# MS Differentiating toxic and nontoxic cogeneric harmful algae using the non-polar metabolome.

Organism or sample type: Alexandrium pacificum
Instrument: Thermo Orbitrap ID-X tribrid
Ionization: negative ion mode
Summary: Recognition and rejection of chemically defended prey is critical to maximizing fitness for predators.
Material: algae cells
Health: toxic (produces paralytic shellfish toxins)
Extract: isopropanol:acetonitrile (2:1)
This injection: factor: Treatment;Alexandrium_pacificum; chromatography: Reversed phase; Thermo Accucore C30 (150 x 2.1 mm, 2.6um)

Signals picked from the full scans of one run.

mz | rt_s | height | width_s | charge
702.480 | 170 | 2.5e5 | 2 | -
891.657 | 170 | 1.8e5 | 12 | -
853.543 | 170 | 1.5e5 | 3 | -
565.520 | 170 | 4.9e5 | 6 | 1
563.504 | 170 | 4.6e5 | 14 | 1
637.432 | 170 | 3.7e5 | 7 | -
881.575 | 170 | 2.2e5 | 14 | -
682.534 | 170 | 2.0e5 | 12 | -
744.454 | 170 | 2.0e5 | 3 | -
817.467 | 170 | 1.8e5 | 4 | -
453.432 | 170 | 1.7e5 | 3 | -
397.369 | 170 | 1.6e5 | 3 | -
967.666 | 171 | 6.1e5 | 5 | 1
825.471 | 171 | 3.8e5 | 13 | 1
715.418 | 171 | 3.5e5 | 3 | 1
534.462 | 171 | 2.2e5 | 7 | -
725.594 | 171 | 2.0e5 | 18 | -
837.647 | 171 | 1.9e5 | 7 | -
692.555 | 171 | 1.6e5 | 8 | -
694.534 | 171 | 1.6e5 | 13 | -
867.657 | 171 | 1.5e5 | 8 | -
949.700 | 171 | 1.4e5 | 4 | -
993.536 | 171 | 1.1e6 | 5 | 1
634.469 | 171 | 8.1e5 | 4 | 1
668.511 | 171 | 6.2e5 | 4 | -
756.527 | 171 | 3.4e5 | 3 | 1
1117.542 | 171 | 2.8e5 | 6 | -
911.586 | 171 | 1.8e5 | 4 | -
830.470 | 172 | 8.3e5 | 4 | 1
839.564 | 172 | 5.4e5 | 5 | 1
1916.125 | 172 | 5.3e5 | 4 | 1
931.689 | 172 | 1.6e5 | 4 | -
820.123 | 172 | 1.6e5 | 3 | -
957.559 | 172 | 5.9e5 | 4 | 1
767.475 | 172 | 4.7e5 | 3 | 1
861.483 | 172 | 3.9e5 | 4 | -
1073.558 | 172 | 2.5e5 | 6 | -
925.464 | 172 | 2.4e5 | 2 | -
868.486 | 172 | 2.3e5 | 2 | -
783.506 | 172 | 2.1e5 | 7 | 1
788.486 | 172 | 1.9e5 | 2 | -
1020.554 | 172 | 1.8e5 | 3 | -
505.333 | 172 | 1.5e5 | 5 | -
563.431 | 173 | 6.4e5 | 4 | 1
533.459 | 173 | 4.7e5 | 7 | -
724.501 | 173 | 3.8e5 | 3 | -
1726.041 | 173 | 3.5e5 | 3 | 1
1118.545 | 173 | 3.2e5 | 3 | -
731.474 | 173 | 2.3e5 | 8 | -
750.477 | 173 | 2.2e5 | 3 | 1
459.327 | 173 | 2.2e5 | 3 | -
958.546 | 173 | 1.9e5 | 6 | -
793.584 | 173 | 1.5e5 | 15 | -
681.412 | 173 | 1.1e6 | 4 | 1
580.339 | 173 | 5.2e5 | 3 | 1
761.488 | 173 | 3.4e5 | 4 | 1
680.510 | 173 | 2.5e5 | 4 | -
785.429 | 173 | 2.4e5 | 3 | -
823.631 | 173 | 2.0e5 | 18 | -
710.602 | 173 | 1.6e5 | 13 | -
696.586 | 173 | 1.6e5 | 12 | -
727.500 | 173 | 1.5e5 | 9 | -
496.410 | 173 | 1.5e5 | 9 | -
677.440 | 173 | 1.4e5 | 4 | -
747.484 | 174 | 9.7e5 | 7 | 1
521.459 | 174 | 8.9e5 | 12 | -
466.399 | 174 | 6.0e5 | 4 | -
724.488 | 174 | 5.0e5 | 5 | -
589.447 | 174 | 3.4e5 | 3 | -
796.468 | 174 | 2.3e5 | 3 | -
833.615 | 174 | 1.4e5 | 3 | -
753.552 | 174 | 1.4e5 | 7 | -
619.494 | 174 | 1.4e5 | 6 | -
1071.552 | 175 | 9.0e5 | 7 | 1
639.447 | 175 | 8.5e5 | 4 | 1
1027.564 | 175 | 5.5e5 | 4 | 1
950.601 | 175 | 3.8e5 | 3 | -
803.197 | 175 | 3.6e5 | 4 | 1
637.385 | 175 | 3.1e5 | 3 | -
680.474 | 175 | 3.0e5 | 6 | -
669.458 | 175 | 2.2e5 | 3 | -
809.616 | 175 | 2.1e5 | 4 | -
662.464 | 175 | 2.1e5 | 4 | -
564.471 | 175 | 1.9e5 | 3 | -
625.386 | 175 | 1.7e5 | 7 | -
498.425 | 175 | 1.6e5 | 15 | -
664.524 | 175 | 1.6e5 | 5 | -
740.576 | 175 | 1.6e5 | 6 | -
823.667 | 175 | 1.5e5 | 3 | -
610.477 | 175 | 1.4e5 | 7 | -
597.510 | 175 | 4.4e5 | 7 | -
607.388 | 175 | 1.9e5 | 2 | -
693.494 | 175 | 1.9e5 | 15 | -
667.479 | 175 | 1.8e5 | 10 | -
851.626 | 175 | 1.7e5 | 8 | -
872.010 | 175 | 1.6e5 | 3 | -
397.332 | 175 | 1.6e5 | 7 | -
1938.134 | 175 | 1.5e5 | 2 | -
723.484 | 176 | 8.0e5 | 7 | -
665.536 | 176 | 5.5e5 | 14 | -
